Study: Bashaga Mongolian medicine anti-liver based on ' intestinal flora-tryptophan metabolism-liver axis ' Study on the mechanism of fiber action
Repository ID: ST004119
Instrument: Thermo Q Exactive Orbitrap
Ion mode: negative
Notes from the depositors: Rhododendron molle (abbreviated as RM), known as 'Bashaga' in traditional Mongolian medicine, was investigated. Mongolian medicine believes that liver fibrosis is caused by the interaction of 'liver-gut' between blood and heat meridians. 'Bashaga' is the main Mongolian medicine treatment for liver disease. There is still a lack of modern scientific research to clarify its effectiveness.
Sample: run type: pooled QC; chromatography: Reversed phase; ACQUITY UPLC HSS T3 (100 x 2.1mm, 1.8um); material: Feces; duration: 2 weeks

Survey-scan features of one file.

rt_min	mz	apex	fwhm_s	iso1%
1.72	187.8499	3.8e4	21	-
1.72	180.8989	3.7e4	25	-
1.72	278.9684	3.6e4	11	-
1.72	172.8626	3.3e4	21	-
1.72	209.9184	3.2e4	25	-
1.72	295.8433	3.2e4	21	-
1.72	205.9232	3.2e4	11	-
1.72	144.9583	3.1e4	9	-
1.72	189.8504	3.1e4	21	-
1.72	320.8862	3.1e4	24	-
1.72	205.9074	2.8e4	9	-
1.72	165.8936	2.8e4	24	-
1.72	144.8719	2.4e4	15	-
1.72	153.8990	2.1e4	21	-
1.76	190.9277	2.7e5	53	-
1.76	205.8391	1.9e5	25	-
1.76	268.9198	1.9e5	15	-
1.76	276.8677	1.7e5	24	-
1.76	179.9355	1.1e5	28	-
1.76	173.9253	9.5e4	34	-
1.76	102.9475	9.3e4	38	-
1.76	232.9389	7.4e4	17	-
1.76	162.8925	7.1e4	53	-
1.76	217.8653	6.1e4	24	-
1.76	205.9150	5.5e4	32	-
1.76	192.9282	4.2e4	24	-
1.76	241.9111	4.1e4	24	-
1.76	247.8499	3.5e4	11	-
1.76	277.9364	3.2e4	11	-
1.76	118.9974	2.9e4	19	-
1.76	189.8699	2.7e4	17	-
1.76	250.8460	2.5e4	19	-
1.76	295.8313	2.5e4	21	-
1.76	301.9418	2.4e4	13	-
1.76	129.9746	2.4e4	11	-
1.76	218.8681	2.3e4	19	-
1.76	273.9420	2.1e4	11	-
1.76	220.8727	2.1e4	21	-
1.79	133.0131	3.9e5	19	-
1.79	215.8681	8.6e4	24	-
1.79	198.9358	7.9e4	30	-
1.79	327.5606	5.5e4	8	-
1.79	161.8489	5.1e4	24	-
1.79	214.8919	4.9e4	21	-
1.79	309.8564	4.4e4	24	-
1.79	178.9150	4.0e4	25	-
1.79	319.9337	3.7e4	21	-
1.79	258.9017	3.6e4	21	-
1.79	188.9325	3.5e4	19	-
1.79	164.8944	3.2e4	21	-
1.79	291.8835	3.1e4	21	-
1.79	142.8748	3.0e4	24	-
1.79	152.8941	2.9e4	21	-
1.79	369.8435	2.9e4	21	-
1.79	161.8931	2.8e4	21	-
1.79	338.8593	2.6e4	21	-
1.79	326.8464	2.6e4	21	-
1.79	221.9022	2.5e4	13	-
1.79	323.1179	2.4e4	21	-
1.79	297.7333	2.3e4	15	-
1.79	218.8527	2.3e4	21	-
1.79	308.8638	2.1e4	19	-
1.83	242.8873	5.2e4	24	-
1.83	248.9217	5.0e4	47	-
1.83	183.8764	2.5e4	21	-
1.86	321.0828	2.8e5	28	-
1.86	307.8559	1.6e5	28	-
1.86	203.8449	8.7e4	47	-
1.86	253.8428	5.8e4	24	-
1.86	104.9267	5.7e4	47	-
1.86	220.8341	5.4e4	26	-
1.86	421.0079	4.7e4	13	-
1.86	217.8604	4.0e4	25	-
1.86	153.0217	3.3e4	15	-
1.86	200.8581	3.1e4	19	-
1.86	207.8317	2.9e4	40	-
1.86	303.8868	2.7e4	19	-
1.86	463.9893	2.6e4	15	-
1.86	158.8922	2.6e4	21	-
1.86	214.8587	2.3e4	19	-
1.86	129.0546	2.2e4	13	-
1.86	419.9999	2.2e4	15	-
1.86	228.9044	2.1e4	19	-
1.89	249.8487	5.2e5	28	-
1.89	174.9552	3.2e5	44	-
1.89	251.8457	3.2e5	28	-
1.89	178.8332	2.5e5	30	-
1.89	225.9262	1.4e5	32	-
1.89	201.8014	1.2e5	30	-
1.89	124.8900	1.1e5	30	-
1.89	232.8584	1.1e5	24	-
1.89	157.8620	1.1e5	32	-
1.89	259.8776	1.0e5	24	-
1.89	127.8691	1.0e5	28	-
1.89	208.9359	7.2e4	36	-
1.89	159.8591	7.2e4	25	-
1.89	234.8555	7.0e4	21	-
1.89	196.8845	6.9e4	45	-
1.89	210.0879	6.5e4	10	-
1.89	177.8439	6.0e4	26	-
1.89	324.8461	6.0e4	23	-
1.89	209.8333	5.5e4	24	-
1.89	199.8504	5.5e4	47	-
1.89	278.8648	5.4e4	24	-
1.89	116.9316	4.1e4	47	-
1.89	269.9065	4.0e4	21	-
1.89	259.8353	3.9e4	43	-
1.89	229.9155	3.8e4	26	-
1.89	261.8750	3.5e4	21	-
1.89	244.0937	3.4e4	19	-
1.89	280.8683	3.3e4	21	-
1.89	286.8965	3.2e4	21	-
1.89	162.9129	3.2e4	21	-
1.89	230.8746	2.8e4	21	-
1.89	205.9353	2.8e4	24	-
1.89	162.9326	2.8e4	8	-
1.89	173.8704	2.7e4	23	-
1.89	243.7903	2.5e4	17	-
1.89	336.8587	2.5e4	21	-
1.89	201.9055	2.4e4	21	-
1.89	126.0184	2.4e4	21	-
1.89	244.8845	2.4e4	21	-
1.89	170.9407	2.3e4	21	-
1.89	173.8624	2.2e4	13	-
1.93	161.9127	3.2e5	28	-
1.93	483.1357	2.9e5	15	22
1.93	146.0448	2.8e5	19	-
1.93	176.8361	2.4e5	30	-
1.93	146.9649	2.2e5	34	-
1.93	103.9189	2.2e5	51	-
1.93	207.9181	1.3e5	32	-
1.93	204.8632	9.2e4	24	-
1.93	278.9922	8.3e4	13	-
1.93	203.8553	8.3e4	24	-
1.93	180.8302	8.0e4	34	-
1.93	188.8576	7.0e4	40	-
1.93	270.9106	6.4e4	10	-
1.93	197.9017	5.2e4	45	-
1.93	225.8970	4.9e4	28	-
1.93	231.8944	3.9e4	45	-
1.93	272.9077	3.7e4	15	-
1.93	196.9257	3.0e4	26	-
1.93	264.0023	2.9e4	11	-
1.93	114.9504	2.8e4	24	-
1.93	172.0058	2.8e4	11	-
1.93	179.9102	2.8e4	9	-
1.93	290.9683	2.7e4	10	-
1.93	324.9487	2.6e4	9	-
1.93	297.8270	2.5e4	19	-
1.93	165.9080	2.4e4	19	-
1.93	196.8107	2.4e4	21	-
1.93	181.8381	2.4e4	17	-
1.97	122.8930	3.4e5	32	-
1.97	217.0825	1.3e5	13	-
1.97	260.9941	8.4e4	14	-
1.97	224.9084	8.0e4	28	-
1.97	245.9712	7.1e4	27	-
1.97	206.8603	6.0e4	24	-
1.97	123.9008	5.3e4	45	-
1.97	213.8826	4.2e4	26	-
1.97	180.9179	4.0e4	32	-
1.97	304.9839	3.6e4	13	-
1.97	183.9125	3.4e4	24	-
1.97	314.9686	3.1e4	25	-
1.97	155.0088	3.0e4	11	-
1.97	297.9298	3.0e4	13	-
1.97	233.9303	3.0e4	17	-
1.97	185.8920	2.8e4	21	-
1.97	280.9924	2.8e4	9	-
1.97	378.9296	2.8e4	11	-
1.97	251.9731	2.6e4	13	-
1.97	204.9314	2.6e4	21	-
1.97	229.0463	2.5e4	13	-
1.97	294.9746	2.1e4	11	-
1.97	278.9102	2.1e4	9	-
2.00	172.0607	2.5e5	28	-
2.00	216.8533	2.2e5	53	-
2.00	322.1143	2.2e5	28	-
2.00	262.0020	2.1e5	14	-
2.00	240.9018	1.3e5	26	-
2.00	231.8824	9.1e4	24	-
2.00	297.9826	6.1e4	13	-
2.00	182.0451	4.5e4	19	-
2.00	188.9121	4.4e4	30	-
2.00	149.9121	4.2e4	43	-
2.00	215.9963	4.1e4	11	-
2.00	128.0705	4.0e4	23	-
2.00	197.8891	3.9e4	24	-
2.00	240.9364	3.6e4	9	-
2.00	315.9217	3.2e4	13	-
2.00	299.9780	2.9e4	11	-
2.00	303.0050	2.8e4	11	-
2.00	267.9561	2.6e4	9	-
2.00	198.9935	2.5e4	11	-
2.00	218.0119	2.3e4	14	-
2.04	403.0209	4.3e4	17	-
2.04	391.1013	3.6e4	28	-
2.07	227.9364	4.1e5	10	-
2.07	101.0231	3.6e5	10	-
2.07	244.0461	1.6e5	15	-
2.07	200.9490	1.4e5	13	-
2.07	728.2099	1.2e5	13	30
2.07	711.2197	1.1e5	21	-
2.07	266.0704	9.5e4	10	-
2.07	200.9969	8.7e4	10	-
2.07	261.9292	7.7e4	10	-
2.07	333.1305	6.4e4	13	-
2.07	238.9761	6.3e4	10	-
2.07	261.9417	5.3e4	15	-
2.07	124.0062	4.6e4	8	-
2.07	621.1877	4.5e4	8	-
2.07	228.9672	4.4e4	15	-
2.07	450.0343	4.2e4	19	-
2.07	171.0767	4.1e4	19	-
2.07	245.9567	3.3e4	8	-
2.07	293.0880	3.0e4	19	-
2.07	145.0608	2.9e4	13	-
2.07	191.0012	2.2e4	15	-
2.10	188.0016	4.4e5	10	-
2.10	150.0411	4.1e5	6	-
2.10	149.0445	4.0e5	10	-
2.10	665.2145	2.9e5	13	29
2.10	153.0296	2.7e5	8	-
2.10	251.0771	2.3e5	10	-
2.10	139.0502	2.3e5	8	-
2.10	184.0720	2.2e5	8	-
2.10	209.0120	2.0e5	8	-
2.10	140.0818	2.0e5	8	-
2.10	231.0984	2.0e5	10	-
2.10	519.1568	2.0e5	13	20
2.10	459.1357	1.9e5	13	-
2.10	224.0230	1.9e5	8	-
2.10	476.1256	1.9e5	10	-
2.10	288.1202	1.9e5	15	-
2.10	536.1469	1.8e5	10	-
2.10	217.1189	1.7e5	8	-
2.10	187.1080	1.6e5	10	-
2.10	228.0986	1.6e5	10	-
2.10	244.9391	1.6e5	10	-
2.10	603.1779	1.5e5	15	32
2.10	208.0279	1.5e5	8	-
2.10	621.0976	1.5e5	13	30
2.10	163.0602	1.5e5	13	-
2.10	305.1354	1.5e5	8	-
2.10	309.0399	1.4e5	8	-
2.10	262.1296	1.3e5	13	-
2.10	305.0812	1.3e5	8	-
2.10	458.0614	1.2e5	10	-
2.10	413.1300	1.2e5	13	-
2.10	504.1655	1.1e5	10	-
2.10	567.1606	1.1e5	13	-
2.10	198.0877	1.1e5	15	-
2.10	539.1385	1.1e5	13	-
2.10	222.9914	1.1e5	10	-
2.10	242.0780	1.0e5	10	-
2.10	158.0449	1.0e5	13	-
2.10	185.0448	1.0e5	6	-
2.10	339.0938	9.9e4	13	-
2.10	204.0871	9.8e4	13	-
2.10	371.1198	9.6e4	10	-
2.10	721.2040	9.5e4	10	-
2.10	357.0500	9.4e4	8	-
2.10	254.0707	9.3e4	8	-
2.10	499.0398	9.2e4	8	-
2.10	250.0389	9.1e4	10	-
2.10	262.0932	8.7e4	13	-
2.10	178.0172	8.6e4	10	-
2.10	462.1105	8.5e4	15	-
2.10	306.1129	8.4e4	8	-
2.10	201.0875	8.3e4	8	-
2.10	163.0061	7.9e4	8	-
2.10	314.0553	7.8e4	8	-
2.10	649.1829	7.7e4	8	-
2.10	163.0240	7.5e4	6	-
2.10	269.8792	7.4e4	13	-
2.10	254.0340	7.0e4	10	-
2.10	218.1029	6.5e4	15	-
2.10	306.0498	6.3e4	8	-
2.10	267.0180	6.3e4	13	-
2.10	331.0343	6.3e4	8	-
2.10	244.1189	6.2e4	11	-
2.10	135.0433	6.1e4	8	-
2.10	227.0228	6.0e4	13	-
2.10	234.0074	5.7e4	15	-
2.10	285.9424	5.6e4	10	-
2.10	263.0343	5.4e4	8	-
2.10	385.0380	5.4e4	8	-
2.10	181.0168	5.2e4	10	-
2.10	386.0946	5.2e4	17	-
2.10	591.0876	5.2e4	10	-
2.10	173.0923	5.1e4	8	-
2.10	278.1244	5.0e4	8	-
2.10	262.0568	4.9e4	13	-
2.10	268.0498	4.9e4	13	-
2.10	325.1142	4.8e4	10	-
2.10	170.0450	4.8e4	13	-
2.10	783.1500	4.6e4	17	-
2.10	250.0025	4.5e4	15	-
2.10	273.1094	4.4e4	15	-
2.10	266.0342	4.2e4	8	-
2.10	294.0291	4.2e4	8	-
2.10	166.9953	4.1e4	8	-
2.10	218.0666	4.1e4	15	-
2.10	171.0290	4.0e4	8	-
2.10	116.0341	3.9e4	25	-
2.10	249.0616	3.7e4	13	-
2.10	241.0023	3.6e4	8	-
2.10	237.0072	3.6e4	15	-
2.10	239.0229	3.5e4	11	-
2.10	323.0286	3.5e4	13	-
2.10	701.1910	3.4e4	8	-
2.10	214.0715	3.3e4	11	-
2.10	260.0777	3.1e4	8	-
2.10	355.1247	3.1e4	13	-
2.10	333.0953	2.9e4	8	-
2.10	474.1549	2.8e4	13	-
2.10	248.0776	2.7e4	11	-
2.10	202.9283	2.3e4	43	-
2.14	231.9311	4.2e5	13	-
2.14	173.9617	3.0e5	6	-
2.14	188.9485	2.8e5	11	-
2.14	155.9510	2.4e5	6	-
2.14	232.9753	2.3e5	6	-
2.14	241.9734	2.1e5	6	-
2.14	187.9410	1.8e5	58	-
2.14	593.1934	1.7e5	8	-
2.14	218.9819	1.7e5	11	-
2.14	229.9521	1.6e5	11	-
2.14	233.9466	1.4e5	13	-
2.14	225.9571	1.3e5	6	-
2.14	213.8887	1.2e5	13	-
2.14	144.9584	1.1e5	11	-
2.14	178.9195	1.0e5	9	-
2.14	563.1827	9.9e4	8	-
2.14	207.9386	9.0e4	9	-
2.14	386.8437	8.9e4	6	-
2.14	259.8716	8.8e4	9	-
2.14	205.9390	8.3e4	6	-
2.14	190.0714	7.8e4	9	-
2.14	235.9722	7.7e4	9	-
2.14	190.9488	7.6e4	9	-
2.14	157.0107	7.4e4	9	-
2.14	292.1039	7.4e4	17	-
2.14	418.1206	7.3e4	26	-
2.14	346.0558	7.1e4	11	-
2.14	211.0277	6.9e4	10	-
2.14	172.9536	6.4e4	11	-
2.14	172.9462	6.3e4	11	-
2.14	615.1776	5.8e4	11	-
2.14	145.0496	4.2e4	11	-
2.14	185.9618	3.7e4	9	-
2.14	116.9239	3.4e4	40	-
2.14	206.9468	2.9e4	9	-
2.14	989.3176	2.8e4	17	-
2.18	275.1250	2.4e5	13	-
2.18	280.1038	2.2e5	11	-
2.18	205.0283	1.1e5	11	-
2.18	215.8858	8.0e4	13	-
2.18	361.9949	6.7e4	9	-
2.18	334.0351	6.1e4	13	-
2.18	130.0498	5.5e4	13	-
2.18	296.0889	4.0e4	13	-
2.18	106.9424	3.5e4	40	-
2.18	423.0234	3.1e4	32	-
2.18	377.1569	3.0e4	17	-
2.18	223.9369	2.9e4	11	-
2.18	319.1147	2.6e4	21	-
2.21	174.0399	5.3e5	11	-
2.21	148.0427	2.1e5	11	-
2.21	207.0504	1.6e5	21	-
2.21	293.9742	1.2e5	11	-
2.21	273.9661	7.7e4	11	-
2.21	206.0123	7.0e4	13	-
2.21	143.0451	6.7e4	9	-
2.21	310.9647	6.6e4	9	-
2.21	233.9526	5.3e4	9	-
2.21	292.9663	4.9e4	9	-
2.21	331.9158	4.8e4	11	-
2.21	236.9606	3.6e4	9	-
2.21	201.9055	2.2e4	11	-
2.25	137.0345	3.4e5	11	-
2.25	221.9496	3.2e5	9	-
2.25	272.0889	1.7e5	13	-
2.25	240.9237	1.2e5	9	-
2.25	295.9391	9.7e4	15	-
2.25	511.1780	9.4e4	11	-
2.25	284.9578	8.4e4	11	-
2.25	185.0560	6.5e4	17	-
2.25	312.9527	5.9e4	11	-
2.25	159.8929	5.2e4	45	-
2.25	306.9763	4.1e4	21	-
2.25	251.9826	4.1e4	9	-
2.25	242.9208	3.3e4	9	-
2.25	240.9080	3.2e4	11	-
2.25	215.8801	2.3e4	34	-
2.25	157.9302	2.2e4	9	-
2.28	284.8633	9.8e4	9	-
2.28	282.8662	8.7e4	9	-
2.28	303.9357	5.6e4	9	-
2.28	217.8536	4.9e4	45	-
